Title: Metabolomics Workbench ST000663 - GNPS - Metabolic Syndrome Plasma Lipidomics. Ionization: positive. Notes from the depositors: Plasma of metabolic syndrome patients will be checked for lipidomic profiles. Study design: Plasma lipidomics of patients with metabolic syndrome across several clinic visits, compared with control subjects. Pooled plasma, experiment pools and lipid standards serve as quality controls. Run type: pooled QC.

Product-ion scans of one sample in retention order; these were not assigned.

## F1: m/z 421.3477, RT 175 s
(154.9243, 7)
(154.9342, 8)
(172.9423, 20)
(183.1175, 3)
(197.0539, 11)
(198.9604, 9)
(214.9526, 35)
(233.0076, 12)
(240.9815, 21)
(256.8403, 9)
(256.9543, 15)
(256.9650, 6)
(256.9995, 100)
(259.0044, 5)
(272.9461, 13)
(275.0105, 98)
(275.0252, 13)
(291.1047, 10)
(300.9952, 31)
(319.0009, 3)
(338.9614, 18)
(368.3436, 31)
(386.3557, 11)
(421.3450, 42)

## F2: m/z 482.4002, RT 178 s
(89.0615, 14)
(100.1172, 3)
(133.0888, 19)
(149.0242, 2)
(177.1128, 19)
(184.0730, 6)
(195.1165, 9)
(208.0391, 4)
(225.0650, 6)
(227.0405, 6)
(275.0164, 3)
(281.0537, 5)
(283.0494, 22)
(283.1772, 100)
(298.0839, 5)
(299.0801, 13)
(301.0567, 5)
(315.9449, 3)
(341.3001, 18)
(341.3172, 14)
(343.0171, 7)
(357.0579, 8)
(373.0934, 3)
(375.0814, 4)
(447.1264, 6)
(465.1346, 17)
(465.2700, 6)
(465.3763, 39)
(482.3998, 64)

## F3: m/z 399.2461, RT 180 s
(57.0732, 2)
(57.0793, 3)
(59.0606, 2)
(98.9811, 3)
(101.0969, 5)
(139.1003, 3)
(149.0216, 1)
(152.0301, 2)
(174.9398, 1)
(180.9879, 4)
(199.0707, 6)
(199.0851, 1)
(218.9500, 4)
(234.8947, 2)
(256.9610, 16)
(256.9732, 6)
(274.9742, 5)
(276.9470, 1)
(299.1623, 18)
(338.9655, 36)
(339.3127, 3)
(352.9115, 1)
(356.9753, 14)
(399.2475, 100)

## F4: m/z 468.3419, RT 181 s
(62.0631, 2)
(85.0283, 3)
(89.0631, 10)
(127.1133, 3)
(133.0882, 10)
(142.0239, 4)
(177.1109, 2)
(227.0394, 1)
(283.1733, 18)
(327.3279, 4)
(407.9875, 3)
(425.3028, 25)
(433.0846, 18)
(450.3232, 10)
(450.3417, 8)
(451.3582, 6)
(468.3438, 100)

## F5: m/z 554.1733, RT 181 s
(73.0481, 3)
(207.0331, 9)
(223.0640, 35)
(225.0434, 5)
(266.9997, 21)
(268.9782, 3)
(281.0518, 28)
(285.0110, 6)
(297.0827, 7)
(299.0619, 5)
(341.0197, 4)
(355.0703, 88)
(371.1014, 100)
(429.0902, 2)
(445.1219, 3)
(519.1381, 5)
(537.1485, 7)
(554.1734, 19)

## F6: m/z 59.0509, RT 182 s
(59.0507, 26)
(59.0625, 100)

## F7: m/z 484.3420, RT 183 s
(81.0719, 10)
(123.1132, 11)
(133.0646, 33)
(147.1163, 12)
(165.1444, 5)
(175.1441, 7)
(215.1701, 5)
(217.1970, 7)
(266.1352, 7)
(277.9845, 4)
(284.1766, 4)
(300.0762, 9)
(319.9354, 15)
(326.1666, 2)
(333.1988, 16)
(333.2142, 16)
(359.0565, 2)
(369.3515, 100)
(423.9671, 5)
(484.3437, 45)

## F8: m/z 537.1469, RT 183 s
(73.0498, 5)
(207.0299, 10)
(223.0655, 35)
(225.0509, 8)
(248.9839, 2)
(256.9738, 3)
(266.9991, 35)
(281.0476, 23)
(282.0589, 9)
(285.0057, 7)
(299.0668, 4)
(355.0583, 25)
(355.0712, 64)
(371.0989, 100)
(372.9374, 11)
(416.0364, 3)
(416.9768, 4)
(417.1685, 3)
(537.1494, 3)

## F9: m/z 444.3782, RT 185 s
(59.0623, 73)
(175.9183, 9)
(279.9672, 10)
(297.9678, 12)
(310.2222, 8)
(384.2130, 11)
(444.3803, 100)

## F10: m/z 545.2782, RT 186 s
(98.9871, 2)
(119.0882, 3)
(165.0310, 10)
(183.0427, 18)
(229.0025, 28)
(326.1592, 2)
(379.1046, 10)
(380.9446, 3)
(396.9690, 6)
(424.8805, 4)
(433.7687, 3)
(435.1662, 100)
(545.2796, 36)

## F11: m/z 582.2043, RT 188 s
(149.0923, 22)
(177.1253, 100)
(221.1357, 35)
(297.0663, 31)
(371.1028, 69)
(439.8619, 25)
(460.8967, 13)
(520.1575, 54)
(582.2119, 43)

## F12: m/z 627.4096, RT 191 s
(203.1502, 3)
(219.1734, 100)
(610.1382, 5)
